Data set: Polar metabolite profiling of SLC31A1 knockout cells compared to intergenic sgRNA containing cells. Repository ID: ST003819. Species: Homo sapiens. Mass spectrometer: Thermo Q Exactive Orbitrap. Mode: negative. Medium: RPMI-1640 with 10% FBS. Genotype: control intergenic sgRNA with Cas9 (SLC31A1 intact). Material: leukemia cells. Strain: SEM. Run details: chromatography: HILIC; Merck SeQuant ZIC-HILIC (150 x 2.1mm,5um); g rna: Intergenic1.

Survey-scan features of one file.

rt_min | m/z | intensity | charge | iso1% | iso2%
13.45 | 159.030 | 6.4e5 | 1 | 8 | -
13.45 | 231.015 | 6.4e5 | 1 | 9 | -
13.45 | 138.968 | 2.3e5 | - | - | -
13.45 | 287.041 | 1.6e5 | - | - | -
13.45 | 234.872 | 1.5e5 | - | - | -
13.47 | 261.025 | 4.5e5 | 1 | 11 | -
13.47 | 185.969 | 3.0e5 | - | - | -
13.47 | 257.030 | 2.8e5 | - | - | -
13.47 | 189.041 | 2.5e5 | - | - | -
13.47 | 215.020 | 1.8e5 | - | - | -
13.47 | 315.036 | 1.6e5 | - | - | -
13.47 | 237.871 | 1.5e5 | - | - | -
13.51 | 170.997 | 3.1e5 | - | - | -
13.53 | 213.004 | 3.6e5 | 1 | 11 | -
13.53 | 169.014 | 2.0e5 | - | - | -
13.55 | 198.004 | 3.6e5 | - | - | -
13.55 | 283.961 | 2.4e5 | - | - | -
13.55 | 393.068 | 8.5e4 | - | - | -
13.57 | 252.981 | 2.1e5 | - | - | -
13.61 | 247.010 | 3.7e5 | - | - | -
13.61 | 208.935 | 1.9e5 | - | - | -
13.61 | 347.026 | 9.7e4 | - | - | -
13.61 | 196.979 | 9.4e4 | - | - | -
13.63 | 292.891 | 5.1e5 | - | - | -
13.63 | 370.944 | 1.0e5 | 2 | 46 | -
13.63 | 313.931 | 9.6e4 | - | - | -
13.65 | 310.902 | 3.3e5 | - | - | -
13.65 | 370.869 | 1.3e5 | 1 | 40 | -
13.65 | 293.891 | 1.0e5 | - | - | -
13.67 | 286.912 | 1.0e5 | - | - | -
13.71 | 145.098 | 1.1e5 | - | - | -
13.73 | 193.014 | 1.5e5 | - | - | -
13.75 | 153.113 | 2.6e5 | - | - | -
13.75 | 277.020 | 1.7e5 | - | - | -
13.75 | 204.999 | 9.0e4 | - | - | -
13.77 | 367.052 | 5.8e5 | 1 | 14 | 9
13.77 | 215.997 | 5.6e5 | 1 | 11 | -
13.77 | 161.009 | 3.3e5 | - | - | -
13.77 | 373.042 | 1.1e5 | - | - | -
13.77 | 301.020 | 1.0e5 | - | - | -
13.79 | 289.020 | 1.5e5 | - | - | -
13.79 | 233.030 | 1.3e5 | - | - | -
13.79 | 146.046 | 1.0e5 | - | - | -
13.81 | 196.062 | 1.9e5 | - | - | -
13.81 | 159.528 | 1.4e5 | - | - | -
13.81 | 361.042 | 1.2e5 | - | - | -
13.81 | 386.008 | 9.5e4 | - | - | -
13.81 | 336.987 | 9.1e4 | - | - | -
13.81 | 285.025 | 9.0e4 | - | - | -
13.83 | 342.045 | 1.0e6 | 1 | 11 | -
13.83 | 110.025 | 7.0e5 | 1 | 7 | -
13.83 | 216.051 | 3.8e5 | - | - | -
13.83 | 424.036 | 3.4e5 | 1 | 23 | -
13.83 | 172.062 | 1.7e5 | - | - | -
13.83 | 173.009 | 1.2e5 | - | - | -
13.83 | 501.017 | 8.4e4 | - | - | -
13.85 | 284.041 | 3.8e5 | 1 | 12 | -
13.85 | 502.013 | 3.0e5 | 1 | 23 | -
13.85 | 364.026 | 2.7e5 | - | - | -
13.85 | 189.041 | 1.5e5 | - | - | -
13.85 | 419.988 | 1.3e5 | - | - | -
13.85 | 380.029 | 1.2e5 | - | - | -
13.85 | 364.014 | 9.1e4 | - | - | -
13.85 | 663.116 | 8.9e4 | - | - | -
13.87 | 145.014 | 2.6e5 | - | - | -
13.87 | 334.990 | 2.5e5 | - | - | -
13.87 | 342.033 | 9.7e4 | - | - | -
13.87 | 423.040 | 9.6e4 | - | - | -
13.87 | 129.039 | 9.4e4 | - | - | -
13.87 | 358.018 | 8.9e4 | - | - | -
13.91 | 112.988 | 2.2e5 | - | - | -
13.91 | 209.009 | 1.5e5 | - | - | -
13.93 | 258.921 | 2.9e5 | - | - | -
13.93 | 139.975 | 9.9e4 | - | - | -
13.95 | 319.031 | 2.3e5 | - | - | -
13.97 | 220.025 | 3.0e5 | 1 | 13 | -
13.99 | 134.961 | 1.2e5 | - | - | -
13.99 | 351.003 | 9.2e4 | - | - | -
14.03 | 170.997 | 3.6e5 | - | - | -
14.03 | 157.014 | 9.9e4 | - | - | -
14.07 | 350.975 | 1.7e5 | - | - | -
14.09 | 196.979 | 1.3e5 | - | - | -
14.09 | 194.940 | 1.1e5 | - | - | -
14.11 | 257.981 | 3.1e5 | - | - | -
14.11 | 231.948 | 1.1e5 | - | - | -
14.11 | 311.902 | 1.1e5 | - | - | -
14.13 | 283.961 | 3.2e5 | - | - | -
14.19 | 294.179 | 1.5e5 | - | - | -
14.23 | 310.902 | 4.9e5 | - | - | -
14.23 | 233.924 | 3.0e5 | - | - | -
14.23 | 294.888 | 9.9e4 | - | - | -
14.25 | 292.891 | 7.1e5 | - | - | -
14.27 | 174.955 | 4.6e5 | - | - | -
14.27 | 155.947 | 3.7e5 | 1 | 14 | -
14.27 | 293.891 | 1.5e5 | - | - | -
14.30 | 174.962 | 1.0e5 | - | - | -
14.30 | 74.994 | 8.9e4 | - | - | -
14.32 | 131.083 | 6.2e5 | 1 | 7 | -
14.32 | 156.944 | 2.4e5 | - | - | -
14.32 | 195.086 | 2.3e5 | - | - | -
14.32 | 234.922 | 2.1e5 | - | - | -
14.32 | 169.098 | 1.7e5 | - | - | -
14.32 | 178.060 | 1.5e5 | - | - | -
14.34 | 138.093 | 2.9e5 | - | - | -
14.34 | 313.931 | 1.9e5 | - | - | -
14.34 | 235.079 | 1.1e5 | - | - | -
14.36 | 183.113 | 1.3e6 | - | - | -
14.36 | 205.095 | 1.3e5 | - | - | -
14.38 | 239.140 | 1.7e5 | - | - | -
14.40 | 361.042 | 1.4e5 | 1 | 17 | -
14.42 | 242.031 | 2.6e5 | 1 | 11 | -
14.42 | 273.025 | 2.0e5 | 1 | 15 | -
14.42 | 235.954 | 1.3e5 | - | - | -
14.44 | 173.958 | 7.1e5 | - | - | -
14.44 | 259.009 | 2.1e5 | - | - | -
14.44 | 187.025 | 1.2e5 | - | - | -
14.50 | 76.970 | 8.6e5 | - | - | -
14.52 | 303.036 | 1.2e5 | - | - | -
14.58 | 193.014 | 1.4e5 | - | - | -
14.62 | 286.912 | 1.5e5 | - | - | -
14.70 | 236.105 | 1.4e5 | 1 | 13 | -
14.72 | 444.024 | 1.8e5 | 1 | 26 | -
14.72 | 213.999 | 1.0e5 | - | - | -
14.82 | 273.883 | 2.7e5 | - | - | -
14.84 | 350.861 | 2.6e5 | 1 | 29 | 28
14.84 | 117.929 | 2.0e5 | - | - | -
14.86 | 272.883 | 1.2e6 | - | - | -
14.86 | 195.906 | 8.7e5 | - | - | -
14.86 | 274.880 | 1.3e5 | - | - | -
14.88 | 196.903 | 2.5e5 | - | - | -
14.96 | 192.912 | 2.7e5 | - | - | -
14.98 | 112.937 | 3.0e5 | - | - | -
15.00 | 149.009 | 8.9e4 | - | - | -
15.02 | 225.004 | 1.6e5 | - | - | -
15.16 | 271.010 | 1.2e5 | - | - | -
15.18 | 209.009 | 9.0e4 | - | - | -
15.18 | 228.999 | 8.9e4 | - | - | -
15.22 | 221.155 | 1.0e5 | - | - | -
15.26 | 96.977 | 2.9e5 | - | - | -
15.38 | 238.128 | 8.8e4 | - | - | -
15.44 | 170.997 | 3.8e5 | - | - | -
15.48 | 213.004 | 9.3e4 | - | - | -
15.50 | 381.988 | 3.4e5 | 1 | 20 | -
15.50 | 317.874 | 9.4e4 | - | - | -
15.52 | 137.941 | 1.7e5 | - | - | -
15.52 | 474.843 | 1.3e5 | - | - | -
15.54 | 170.997 | 3.7e5 | - | - | -
15.54 | 245.971 | 1.6e5 | - | - | -
15.56 | 191.020 | 9.1e5 | 1 | 7 | -
15.56 | 135.945 | 4.3e5 | - | - | -
15.56 | 562.858 | 2.5e5 | 1 | 34 | -
15.56 | 158.925 | 2.5e5 | - | - | -
15.56 | 254.884 | 1.7e5 | - | - | -
15.56 | 282.856 | 1.6e5 | - | - | -
15.56 | 118.942 | 8.8e4 | - | - | -
15.58 | 318.858 | 9.0e5 | - | - | -
15.58 | 260.874 | 4.7e5 | - | - | -
15.58 | 396.866 | 1.4e5 | - | - | -
15.58 | 358.838 | 1.1e5 | - | - | -
15.58 | 414.876 | 1.0e5 | - | - | -
15.60 | 336.899 | 2.8e5 | - | - | -
15.60 | 340.840 | 2.1e5 | - | - | -
15.60 | 362.822 | 9.8e4 | - | - | -
15.62 | 484.880 | 7.7e5 | 1 | 28 | 19
15.62 | 388.892 | 1.7e5 | 1 | 23 | -
15.62 | 139.007 | 1.5e5 | - | - | -
15.64 | 466.869 | 1.6e5 | - | - | -
15.64 | 335.902 | 8.5e4 | - | - | -
15.72 | 170.997 | 3.8e5 | - | - | -
15.74 | 411.090 | 1.7e5 | - | - | -
15.76 | 398.825 | 1.3e5 | - | - | -
15.82 | 96.977 | 2.8e5 | - | - | -
15.92 | 411.998 | 8.5e4 | - | - | -
15.94 | 294.889 | 9.2e4 | - | - | -
16.02 | 370.869 | 2.2e5 | - | - | -
16.04 | 446.943 | 1.3e5 | - | - | -
16.06 | 96.977 | 2.9e5 | - | - | -
16.06 | 138.002 | 2.2e5 | - | - | -
16.08 | 245.954 | 3.9e5 | 1 | 8 | 9
16.10 | 444.948 | 9.4e5 | 1 | 16 | -
16.10 | 221.970 | 1.7e5 | - | - | -
16.10 | 242.978 | 1.1e5 | - | - | -
16.18 | 210.932 | 1.1e5 | - | - | -
16.20 | 237.125 | 6.1e5 | - | - | -
16.20 | 141.002 | 1.9e5 | - | - | -
16.22 | 293.176 | 7.2e5 | - | - | -
16.26 | 351.003 | 3.1e5 | 1 | 14 | 33
16.26 | 74.994 | 8.4e4 | - | - | -
16.28 | 94.993 | 2.8e5 | - | - | -
16.32 | 96.977 | 2.9e5 | - | - | -
16.32 | 467.141 | 1.8e5 | - | - | -
16.34 | 214.984 | 1.6e5 | - | - | -
16.38 | 328.925 | 4.0e5 | - | - | -
16.38 | 208.935 | 2.6e5 | - | - | -
16.38 | 370.945 | 1.3e5 | - | - | -
16.40 | 286.912 | 1.6e5 | - | - | -
16.46 | 96.977 | 3.1e5 | - | - | -
16.55 | 204.989 | 8.7e4 | - | - | -
16.63 | 96.977 | 3.0e5 | - | - | -
16.69 | 116.928 | 7.8e5 | - | - | -
